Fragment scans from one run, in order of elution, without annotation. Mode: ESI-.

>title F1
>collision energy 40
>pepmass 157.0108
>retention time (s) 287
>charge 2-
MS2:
69.0339, 2
89.0233, 100
93.0151, 4
97.0033, 3
113.0607, 3
114.0304, 3
127.0035, 3
128.9001, 2
128.9975, 3
157.0109, 10
221.0265, 2
221.0603, 2
300.9704, 3
301.0051, 4

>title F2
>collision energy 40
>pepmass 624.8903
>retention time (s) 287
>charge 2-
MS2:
87.0075, 5
89.0233, 68
97.0281, 8
101.0233, 72
113.0235, 47
119.0340, 39
125.0234, 59
131.0331, 17
143.0334, 12
161.0452, 31
172.2510, 4
179.0556, 100
197.4515, 5
221.0665, 40
221.5733, 7
221.5942, 9
301.0027, 10
323.0982, 5
383.1206, 12
425.1316, 9
485.1492, 29
1068.9934, 5

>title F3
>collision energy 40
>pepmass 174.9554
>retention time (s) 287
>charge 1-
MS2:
113.0597, 4
118.9652, 32
131.0704, 3
146.9603, 100
160.9761, 2
174.9554, 15

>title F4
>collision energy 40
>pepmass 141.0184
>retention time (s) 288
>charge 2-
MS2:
58.3341, 39
62.5199, 100
75.1642, 39
96.9869, 43
98.3870, 44
189.0586, 54
201.2716, 43
253.6962, 46

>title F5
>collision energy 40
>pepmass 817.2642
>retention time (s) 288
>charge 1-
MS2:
94.9415, 5
186.8991, 6
213.8427, 100
300.9874, 26

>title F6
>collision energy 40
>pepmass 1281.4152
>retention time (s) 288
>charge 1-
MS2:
92.0805, 35
130.8806, 42
186.1296, 34
253.9568, 39
300.9709, 75
301.0105, 100
625.2018, 47
1137.3521, 39
1178.9480, 42

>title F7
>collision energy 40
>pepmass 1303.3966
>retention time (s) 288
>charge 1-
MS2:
218.0491, 100
300.9950, 36
677.1924, 47
845.6437, 19

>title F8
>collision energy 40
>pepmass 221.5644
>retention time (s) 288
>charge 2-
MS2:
59.0131, 42
59.0579, 17
67.2911, 18
71.0132, 62
73.0286, 25
85.0291, 46
87.9245, 20
89.0237, 17
92.5813, 17
92.9949, 19
99.0080, 28
101.0243, 61
103.9201, 45
113.0236, 33
131.0352, 32
153.0158, 100
154.9934, 33
159.0316, 19
161.0469, 52
180.9939, 16
218.0265, 29
218.0655, 30

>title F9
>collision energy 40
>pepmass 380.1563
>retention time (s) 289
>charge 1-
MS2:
59.0126, 9
61.9505, 1
71.0126, 17
71.0496, 3
72.9296, 1
83.0127, 1
85.0288, 2
88.0399, 4
89.0232, 5
101.0240, 4
107.0474, 1
113.0243, 3
119.0348, 2
128.0715, 1
146.0813, 45
300.9880, 8
308.1343, 5
362.1501, 2
380.1563, 100

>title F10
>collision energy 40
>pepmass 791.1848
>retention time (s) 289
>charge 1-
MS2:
94.9584, 18
96.0168, 17
270.1061, 20
301.0009, 100
397.8737, 16
574.2578, 20
609.7065, 18
710.3964, 24

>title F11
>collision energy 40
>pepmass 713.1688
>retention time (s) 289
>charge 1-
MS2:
62.0638, 5
81.0941, 7
98.0451, 7
213.8373, 100
213.8627, 15
294.1106, 7
301.0056, 25

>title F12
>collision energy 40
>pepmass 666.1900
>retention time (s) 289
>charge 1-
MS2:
52.9217, 13
134.0250, 28
300.9881, 100
488.9958, 13

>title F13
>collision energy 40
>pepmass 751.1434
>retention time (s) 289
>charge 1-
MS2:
191.1909, 32
197.0617, 28
216.9700, 27
300.9457, 27
300.9640, 45
301.0077, 100

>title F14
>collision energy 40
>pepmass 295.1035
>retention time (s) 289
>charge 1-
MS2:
58.0051, 1
59.0126, 44
71.0127, 18
85.0289, 4
89.0232, 26
95.0130, 2
101.0233, 15
107.0675, 1
113.0235, 11
119.0338, 13
126.1057, 1
133.0504, 2
158.9788, 2
163.8323, 1
173.9974, 1
179.0570, 1
182.1270, 1
226.9685, 1
227.0559, 1
295.1035, 100

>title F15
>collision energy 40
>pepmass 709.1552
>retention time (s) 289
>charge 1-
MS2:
71.9148, 22
191.9093, 26
209.1636, 28
301.0010, 100
356.2997, 33
663.1537, 50

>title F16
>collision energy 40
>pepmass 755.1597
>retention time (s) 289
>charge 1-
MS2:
159.0483, 8
214.2465, 100
300.9670, 13
301.0067, 14
728.3545, 7

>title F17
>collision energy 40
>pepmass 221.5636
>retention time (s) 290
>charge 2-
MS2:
58.7744, 18
59.0129, 30
71.0129, 44
73.0288, 38
85.0287, 25
87.9246, 32
88.9688, 19
92.9952, 24
101.0238, 57
103.9200, 51
113.0238, 34
119.0498, 19
132.9607, 18
153.0162, 100
156.9922, 22
157.0286, 21
161.0463, 50
180.9937, 36
218.0301, 38
218.0731, 19
300.9765, 21
416.4730, 26

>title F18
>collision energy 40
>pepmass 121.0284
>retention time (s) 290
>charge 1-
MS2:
58.4155, 5
59.7718, 6
62.3897, 7
75.9678, 5
76.5600, 5
94.4040, 5
121.0285, 100

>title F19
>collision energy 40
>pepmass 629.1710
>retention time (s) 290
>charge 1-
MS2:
71.0131, 19
206.1614, 19
225.0404, 36
301.0052, 100

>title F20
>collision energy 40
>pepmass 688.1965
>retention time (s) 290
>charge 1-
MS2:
61.9874, 49
223.0719, 26
293.0571, 27
300.9679, 72
301.0107, 100
306.2371, 26

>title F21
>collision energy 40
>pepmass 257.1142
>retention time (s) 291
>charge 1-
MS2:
81.0220, 12
122.9697, 14
124.0413, 32
127.0512, 11
128.0357, 17
138.9658, 32
145.0515, 14
150.0329, 20
152.9976, 19
154.9608, 12
166.9609, 30
182.9539, 51
193.0130, 14
209.0490, 38
210.9280, 17
210.9490, 100
214.0716, 90
216.9960, 18
217.0350, 20
228.9637, 33
239.1061, 13
257.1180, 99

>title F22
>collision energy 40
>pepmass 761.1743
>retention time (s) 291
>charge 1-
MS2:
62.8942, 61
114.1423, 56
127.0997, 58
161.0331, 58
300.9807, 100
710.6234, 72

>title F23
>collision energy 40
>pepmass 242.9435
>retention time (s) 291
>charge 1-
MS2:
87.0081, 4
118.9653, 15
128.9968, 4
146.9604, 75
174.9556, 100
175.0629, 5

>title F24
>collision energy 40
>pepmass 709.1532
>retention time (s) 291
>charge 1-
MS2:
80.1095, 12
146.8297, 11
159.1255, 10
159.1422, 14
214.8001, 100
214.8261, 40
300.9938, 42
330.0759, 11
663.1492, 11
700.4119, 11

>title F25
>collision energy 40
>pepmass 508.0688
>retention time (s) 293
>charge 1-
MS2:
66.9480, 29
101.9577, 33
106.9944, 27
122.0250, 28
151.1638, 28
213.7729, 100
249.0650, 73
300.9741, 36
363.4374, 28
372.0962, 62
387.7433, 27
446.8760, 34

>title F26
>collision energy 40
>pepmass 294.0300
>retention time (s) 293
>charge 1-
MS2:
72.0085, 5
95.9947, 4
127.9656, 32
130.0626, 5
147.0446, 31
164.0712, 36
173.9714, 37
205.8751, 4
214.8516, 41
214.8770, 7
226.0458, 5
294.0299, 100

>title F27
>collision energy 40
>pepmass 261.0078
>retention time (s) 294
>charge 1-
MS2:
72.9924, 6
93.0343, 15
119.0491, 30
135.0445, 19
146.0828, 9
163.0395, 25
181.0500, 74
199.0092, 14
215.0031, 5
261.0076, 100

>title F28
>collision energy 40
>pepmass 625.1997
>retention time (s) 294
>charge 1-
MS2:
59.0126, 61
71.0127, 52
73.0291, 13
85.0291, 11
87.0084, 10
89.0233, 56
101.0233, 53
113.0247, 22
119.0353, 28
125.0233, 55
131.0356, 8
143.0355, 12
161.0467, 25
179.0555, 96
214.0358, 10
214.0579, 100
221.0695, 26
279.2589, 7
300.9897, 27
383.1270, 17
485.1619, 17
625.1995, 57

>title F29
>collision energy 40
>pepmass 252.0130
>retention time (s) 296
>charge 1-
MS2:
96.9589, 100
153.0205, 21
159.9753, 55
168.0439, 20
183.0672, 8
241.0021, 47

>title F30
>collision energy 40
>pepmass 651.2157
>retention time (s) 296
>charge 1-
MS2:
89.0183, 43
134.0371, 69
160.0169, 78
175.0407, 53
193.0512, 62
198.2035, 48
295.1055, 51
300.9849, 100
595.0008, 50
651.2191, 97

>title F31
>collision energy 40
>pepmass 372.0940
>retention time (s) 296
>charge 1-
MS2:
59.0128, 11
71.0126, 8
75.0076, 8
78.0341, 2
85.0238, 3
85.0291, 10
87.0082, 3
89.0238, 2
95.0138, 5
99.0086, 6
113.0235, 17
117.0197, 4
122.0237, 64
231.0533, 5
249.0615, 100
300.9823, 7
301.0197, 3
372.0935, 67

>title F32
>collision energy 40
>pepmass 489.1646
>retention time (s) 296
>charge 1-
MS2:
59.0132, 54
71.0132, 61
85.0291, 18
89.0242, 47
101.0245, 52
113.0244, 24
114.9453, 15
147.0463, 17
161.0458, 22
165.0571, 25
179.0566, 32
300.9836, 39
327.1169, 44
489.1649, 100

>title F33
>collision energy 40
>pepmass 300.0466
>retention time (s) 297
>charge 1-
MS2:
92.0495, 74
96.9594, 10
112.9852, 15
136.0391, 61
138.0562, 18
147.0460, 24
148.0414, 40
163.0640, 15
164.0707, 100
232.0587, 51

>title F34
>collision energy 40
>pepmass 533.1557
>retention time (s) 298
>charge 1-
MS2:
59.0129, 54
209.1067, 36
225.9034, 35
300.9840, 97
435.4692, 37
487.1590, 100

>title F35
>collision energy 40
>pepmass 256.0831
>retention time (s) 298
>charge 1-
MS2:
53.0423, 14
84.0450, 20
93.8653, 18
98.9937, 16
102.0558, 27
188.0950, 53
212.0953, 18
256.0832, 100

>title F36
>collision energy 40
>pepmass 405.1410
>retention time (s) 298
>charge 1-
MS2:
52.9556, 32
59.0130, 66
88.0398, 69
89.0241, 70
158.9432, 36
183.0669, 48
218.1065, 100
300.9865, 81
321.0205, 40

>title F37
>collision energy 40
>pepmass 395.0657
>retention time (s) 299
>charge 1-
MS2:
71.0127, 5
75.0355, 3
79.9557, 3
95.9511, 5
96.9590, 86
101.0238, 4
102.9479, 4
127.9220, 3
145.0486, 3
146.9378, 7
172.8735, 3
190.9284, 7
241.0029, 14
300.9843, 8
343.1466, 3
395.0660, 100

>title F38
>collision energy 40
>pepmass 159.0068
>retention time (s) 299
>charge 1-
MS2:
57.0338, 2
59.0132, 4
68.9946, 25
70.9977, 6
75.0047, 4
86.9926, 12
92.9946, 24
95.0117, 4
97.0658, 4
99.0083, 3
102.9876, 32
114.9877, 8
129.0200, 3
130.9827, 100
139.0018, 5
159.0087, 5

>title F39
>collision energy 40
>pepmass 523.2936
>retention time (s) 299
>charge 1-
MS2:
112.9860, 8
134.0364, 51
135.0457, 24
145.0297, 11
149.0491, 9
149.0614, 19
159.0238, 9
162.0562, 8
197.0477, 9
300.9709, 31
301.0143, 21
373.2291, 16
385.0919, 7
523.2946, 100

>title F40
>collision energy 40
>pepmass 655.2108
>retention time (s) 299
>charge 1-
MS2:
59.0132, 100
63.0892, 30
71.0130, 43
89.0239, 73
101.0240, 68
125.0244, 63
139.0049, 43
179.0571, 96
258.1818, 36
300.9716, 45
301.0067, 66
437.5341, 32

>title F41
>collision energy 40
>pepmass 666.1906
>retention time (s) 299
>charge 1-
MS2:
59.9393, 5
77.0846, 5
99.0485, 6
134.0236, 34
162.0198, 9
178.8230, 7
204.9883, 7
210.1773, 6
214.1822, 100
300.9760, 18
301.0178, 11

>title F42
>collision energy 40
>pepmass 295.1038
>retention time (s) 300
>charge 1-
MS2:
58.0052, 2
59.0127, 40
71.0127, 17
72.9923, 2
83.0668, 1
85.0288, 3
89.0233, 26
95.0131, 2
96.9594, 6
101.0234, 14
113.0233, 9
117.0553, 2
119.0339, 14
127.9662, 3
130.9836, 1
137.1045, 1
148.0486, 2
158.9795, 3
165.0761, 3
173.9730, 2
295.1038, 100

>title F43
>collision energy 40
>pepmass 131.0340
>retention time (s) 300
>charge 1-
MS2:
54.2450, 55
62.4303, 100
100.8222, 56
116.2969, 53

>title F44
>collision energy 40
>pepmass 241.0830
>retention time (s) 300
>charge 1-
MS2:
68.9949, 5
92.9953, 10
96.9599, 13
110.9754, 7
130.9929, 14
131.0830, 14
137.0049, 7
138.0171, 6
149.0247, 7
151.0524, 11
152.9989, 5
153.0553, 19
154.9931, 10
157.0110, 8
158.9883, 7
173.0822, 9
177.0180, 8
181.0139, 6
181.0490, 6
196.9836, 37
220.9860, 8
241.0840, 100

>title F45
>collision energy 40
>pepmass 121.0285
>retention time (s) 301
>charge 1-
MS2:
56.2804, 5
62.4611, 13
85.5529, 5
121.0284, 100

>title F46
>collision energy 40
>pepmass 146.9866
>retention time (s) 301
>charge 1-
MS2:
62.4070, 33
62.4103, 41
66.4931, 35
94.1287, 34
102.8255, 39
118.9663, 100

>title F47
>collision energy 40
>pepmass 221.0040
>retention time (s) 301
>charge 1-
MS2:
59.0130, 4
60.8970, 2
71.0130, 3
75.9436, 3
85.0286, 3
92.9956, 4
109.0293, 9
116.9954, 3
128.9973, 3
144.9906, 3
151.0026, 4
153.0164, 100
154.9931, 10
156.9924, 4
157.0092, 3
173.0036, 3
180.9940, 7
192.9315, 4
202.9952, 4
216.1109, 22
221.0075, 36

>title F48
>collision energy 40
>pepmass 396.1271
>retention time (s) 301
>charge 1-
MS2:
96.9600, 23
128.0172, 6
146.0816, 30
204.9212, 7
214.0032, 100
238.8258, 6
275.1106, 9
277.1274, 21
300.9839, 27

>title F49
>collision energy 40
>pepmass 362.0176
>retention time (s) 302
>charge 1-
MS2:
127.9669, 11
143.9109, 9
146.9620, 21
147.0454, 10
164.0725, 18
173.9734, 28
215.0619, 14
215.0961, 31
215.1071, 29
215.1447, 9
294.0303, 100
301.0024, 14

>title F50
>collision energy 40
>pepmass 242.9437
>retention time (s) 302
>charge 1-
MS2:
118.9654, 16
128.9959, 11
146.9604, 75
174.9310, 3
174.9556, 100
175.0620, 3
178.9963, 3
199.0029, 3

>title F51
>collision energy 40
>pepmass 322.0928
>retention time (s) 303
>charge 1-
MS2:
66.0088, 2
70.0885, 2
72.9060, 3
134.0476, 3
149.0478, 7
159.0352, 3
160.0414, 5
250.0966, 4
269.1051, 8
278.1029, 55
295.0817, 3
296.1174, 10
300.9873, 12
322.0925, 100

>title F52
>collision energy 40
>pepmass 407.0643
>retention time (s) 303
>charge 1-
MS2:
74.9903, 8
135.0125, 8
135.0303, 36
157.0125, 47
205.0625, 6
271.0191, 6
278.7207, 5
300.9879, 18
339.1235, 10
407.0637, 100

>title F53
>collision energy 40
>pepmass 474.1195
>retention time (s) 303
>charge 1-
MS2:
60.0576, 17
118.9671, 20
128.0356, 53
143.0471, 68
186.0010, 47
210.0906, 25
213.9128, 24
213.9517, 75
213.9920, 87
214.0280, 17
272.0888, 100
300.9907, 53

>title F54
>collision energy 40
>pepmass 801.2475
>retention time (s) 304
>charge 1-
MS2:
125.0159, 13
134.8716, 14
175.0417, 14
217.2353, 100
300.9716, 15
301.0051, 17
358.2051, 13
409.9467, 14

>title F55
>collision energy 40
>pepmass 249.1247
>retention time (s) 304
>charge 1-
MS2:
59.0130, 5
71.0128, 4
112.9846, 90
116.9956, 4
118.9949, 5
119.0492, 100
128.0349, 3
130.9951, 3
139.0014, 4
144.9909, 3
145.0108, 3
151.0012, 4
154.9745, 4
160.9867, 3
164.9977, 4
178.9973, 2
180.9931, 5
185.0056, 3
185.0249, 4
208.9881, 4
228.9962, 7
249.1244, 57

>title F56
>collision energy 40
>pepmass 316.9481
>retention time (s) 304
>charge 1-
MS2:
65.9989, 5
87.0437, 4
92.9961, 6
101.0236, 5
112.9846, 100
120.9969, 17
128.9965, 7
129.9236, 6
149.0031, 6
159.0488, 6
169.0105, 5
172.9879, 6
180.9755, 14
213.0000, 5
215.9211, 7
215.9461, 44
271.0195, 6
300.9888, 15

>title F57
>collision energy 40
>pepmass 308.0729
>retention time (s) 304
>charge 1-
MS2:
59.0129, 4
71.0493, 5
87.0081, 5
100.0413, 3
114.0196, 3
138.0163, 88
146.0825, 8
158.9919, 3
166.0134, 12
182.0811, 9
192.0653, 7
208.0592, 3
222.8728, 4
240.0856, 100
242.0652, 4
262.0702, 4
264.0361, 5
272.0236, 4
301.0052, 10
308.0725, 26

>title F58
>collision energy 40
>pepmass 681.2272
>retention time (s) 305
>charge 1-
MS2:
134.0372, 28
160.0176, 29
175.0412, 20
190.0283, 23
193.0510, 22
223.0640, 34
300.9839, 100
366.7041, 17
434.7653, 19

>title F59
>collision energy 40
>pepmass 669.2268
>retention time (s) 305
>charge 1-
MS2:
62.9808, 31
102.1240, 30
113.0245, 30
120.9220, 30
126.8587, 29
147.1007, 32
179.0567, 53
300.9907, 100

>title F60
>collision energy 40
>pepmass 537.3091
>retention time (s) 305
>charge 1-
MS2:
59.0132, 2
101.1181, 2
117.0342, 5
119.0498, 5
134.0257, 4
145.0284, 22
148.0407, 3
161.0468, 3
162.0575, 6
176.0731, 3
186.1623, 2
198.1623, 3
213.9975, 39
286.2647, 2
300.9832, 9
357.8200, 3
361.2293, 4
522.2872, 4
537.3087, 100

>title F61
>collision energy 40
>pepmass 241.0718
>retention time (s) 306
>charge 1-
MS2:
92.9954, 6
96.9590, 18
110.9755, 6
130.9932, 7
137.0039, 6
138.0182, 8
153.0186, 16
153.0565, 8
154.9938, 10
157.0112, 7
163.0030, 53
177.0173, 7
178.0266, 79
181.0136, 37
183.0657, 28
193.0502, 64
196.0397, 8
196.9859, 11
211.0608, 100
220.9873, 8
226.0515, 16
241.0753, 75

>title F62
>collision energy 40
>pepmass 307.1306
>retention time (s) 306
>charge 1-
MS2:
59.0130, 17
64.9111, 7
95.8711, 7
96.9600, 11
102.9568, 24
136.0407, 16
136.0769, 12
138.0562, 18
143.0356, 12
150.0573, 14
159.0069, 8
178.9305, 8
214.2048, 100
214.2298, 19
271.1129, 27
289.1226, 32
301.0017, 30

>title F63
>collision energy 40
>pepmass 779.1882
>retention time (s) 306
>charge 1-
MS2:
107.1071, 15
202.9492, 17
215.0012, 100
215.0277, 96
300.9752, 23
301.0132, 37
427.9342, 19
617.3695, 18

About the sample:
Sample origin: Triticum aestivum
Acquired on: Thermo Q Exactive HF-X Orbitrap
Preparation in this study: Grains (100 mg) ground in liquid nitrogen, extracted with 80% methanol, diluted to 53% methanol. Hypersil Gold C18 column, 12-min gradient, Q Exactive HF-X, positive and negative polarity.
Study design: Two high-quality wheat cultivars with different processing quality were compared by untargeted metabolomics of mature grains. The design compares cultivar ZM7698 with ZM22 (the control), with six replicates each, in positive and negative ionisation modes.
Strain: Zhengmai 7698
Material: grain
Extract: 80% methanol
Method: negative polarity, C18
Title: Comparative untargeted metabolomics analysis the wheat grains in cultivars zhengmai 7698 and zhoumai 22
